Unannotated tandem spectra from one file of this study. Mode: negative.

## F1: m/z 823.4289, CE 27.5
187.0765 57
241.1232 112
311.1653 999
329.1759 991
331.1920 40
493.2453 55

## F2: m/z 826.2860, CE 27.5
85.0622 26
103.9502 24
121.0294 612
163.8970 29
176.0720 29
178.1875 26
191.0715 31
222.0774 137
274.0994 28
286.8735 33
319.1553 127
525.2146 263
766.2656 41
826.2853 999

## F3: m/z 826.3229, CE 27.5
121.0299 472
218.1178 82
247.1325 76
264.1233 277
602.1058 69
826.3239 999

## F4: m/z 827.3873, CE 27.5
147.1179 43
171.1178 31
173.0968 124
174.1050 215
187.1127 57
189.1286 972
233.1183 999

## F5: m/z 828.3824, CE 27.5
59.0138 999

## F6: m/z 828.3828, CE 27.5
59.0139 999

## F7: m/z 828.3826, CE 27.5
59.0138 999

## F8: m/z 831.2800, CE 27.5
78.9591 256
111.9564 144
121.0296 227
152.9953 195
201.7912 124
240.9044 133
241.0122 192
254.7600 143
255.2332 999
277.2180 604
482.8158 132
558.7115 149
746.8738 159

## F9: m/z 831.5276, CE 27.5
271.2067 48
299.2016 70
317.2123 999

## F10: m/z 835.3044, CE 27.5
71.0138 119
115.0037 49
134.0374 242
149.0607 83
178.0273 39
193.0507 999
223.0612 78
309.0618 165
345.1715 93
363.1815 216
525.2340 228

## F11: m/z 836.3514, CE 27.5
59.0139 32
72.9931 36
111.0449 92
113.0242 33
121.0295 999
134.0612 75
204.1028 195
232.0979 44
247.1340 243
250.1085 154
265.1443 83
274.1087 34
292.1188 38
361.1650 37
379.1777 35
391.1765 90
501.2143 153
543.2224 69

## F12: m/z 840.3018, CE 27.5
88.0156 72
121.0296 826
236.0920 110
300.0205 70
319.1562 250
328.9526 85
398.4329 73
510.4297 80
525.2126 139
578.7863 76
741.0759 78
840.2979 999

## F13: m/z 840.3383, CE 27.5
59.0138 99
121.0295 999
208.0975 36

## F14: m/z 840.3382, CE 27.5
121.0295 999
260.2406 109
344.8131 85
706.4858 100

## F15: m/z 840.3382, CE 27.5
69.0213 48
72.9930 54
121.0294 636
232.1350 189
278.1399 368
320.1503 87
581.5728 66
652.3170 96
840.3381 999

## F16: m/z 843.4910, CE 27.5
161.0244 999
287.2225 140
393.2285 354
449.2549 613

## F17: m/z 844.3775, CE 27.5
59.0138 999
72.9930 36
190.0878 43
208.0980 270

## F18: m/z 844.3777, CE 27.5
59.0139 999
96.9601 43
96.9695 38
190.0874 39
208.0982 83
250.1084 67

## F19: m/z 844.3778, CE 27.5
59.0139 999
72.9931 45
190.0871 32
208.0980 219

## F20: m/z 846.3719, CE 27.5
59.0138 57
121.0295 999

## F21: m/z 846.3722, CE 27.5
59.0139 60
121.0295 999

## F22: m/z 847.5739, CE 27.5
59.0138 44
303.2330 999

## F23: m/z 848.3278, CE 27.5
78.9861 483
80.9652 999
117.9605 473
121.0296 822
225.0069 709
492.6754 549
587.1727 486

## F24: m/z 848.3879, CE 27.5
59.0139 838
80.9651 66
121.0295 999

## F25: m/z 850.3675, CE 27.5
111.0451 117
121.0295 999
134.0613 93
218.1187 153
246.1130 47
247.1340 284
264.1241 156
265.1449 101
361.1674 44
391.1778 104
501.2133 209
543.2247 62

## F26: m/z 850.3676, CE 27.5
111.0453 115
121.0295 999
134.0611 126
218.1183 166
247.1337 255
264.1247 166
265.1449 90
306.1346 47
361.1666 53
391.1748 116
501.2109 172
543.2238 72

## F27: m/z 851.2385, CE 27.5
122.0612 80
132.0455 41
148.0405 129
150.0561 194
176.0353 33
178.0507 38
184.0615 49
192.0305 141
193.0508 77
194.0460 287
212.1080 62
230.1186 84
231.1137 88
255.1140 259
273.1243 117
343.0936 45
379.1151 999

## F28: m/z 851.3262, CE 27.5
61.9883 999
121.0296 41

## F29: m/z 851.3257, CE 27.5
61.9884 999
121.0298 53

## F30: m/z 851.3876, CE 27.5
97.0296 36
177.1285 72
191.1444 130
193.1599 43
203.1444 62
205.1238 50
221.1548 999
265.1447 869

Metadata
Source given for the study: Taxus wallichiana var. chinensis
Instrument: Q Exactive
Study: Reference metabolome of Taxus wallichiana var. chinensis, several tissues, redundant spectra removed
